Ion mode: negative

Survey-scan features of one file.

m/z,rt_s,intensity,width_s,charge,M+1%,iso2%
178.981,465,1.3e1,4,-,-,-
122.895,465,1.0e1,4,-,-,-
122.889,465,5.1e0,4,-,-,-
147.891,466,5.1e0,9,-,-,-
115.920,466,3.3e1,11,-,-,-
127.870,466,2.2e1,5,-,-,-
112.982,466,7.1e0,6,-,-,-
135.893,466,5.1e0,3,-,-,-
161.860,467,1.6e1,3,-,-,-
173.870,467,1.6e1,5,-,-,-
145.929,468,1.1e1,11,-,-,-
218.864,468,9.2e0,7,-,-,-
103.917,469,1.2e1,7,-,-,-
206.973,469,1.7e1,10,-,-,-
562.085,469,1.0e1,5,-,-,-
153.867,469,8.1e0,5,-,-,-
114.933,469,6.3e0,4,-,-,-
160.842,470,2.1e1,11,-,-,-
103.922,470,1.6e1,4,-,-,-
425.208,470,5.1e0,4,-,-,-
102.945,471,1.7e1,6,-,-,-
178.975,471,1.1e1,6,-,-,-
143.857,471,4.7e0,4,-,-,-
146.937,471,2.1e1,11,-,-,-
183.012,472,1.5e1,9,-,-,-
564.104,472,7.1e0,4,-,-,-
325.190,472,7.1e0,4,-,-,-
118.989,473,8.5e0,5,-,-,-
160.845,473,1.4e1,5,-,-,-
141.865,473,7.1e0,3,-,-,-
127.871,474,2.2e1,6,-,-,-
122.890,474,8.2e0,3,-,-,-
117.925,474,2.6e1,6,-,-,-
173.875,474,1.3e1,5,-,-,-
215.872,474,7.4e0,4,-,-,-
103.920,475,2.0e1,5,-,-,-
174.875,475,1.1e1,4,-,-,-
134.892,476,2.0e1,3,-,-,-
197.812,476,1.5e1,4,-,-,-
141.869,476,1.1e1,11,-,-,-
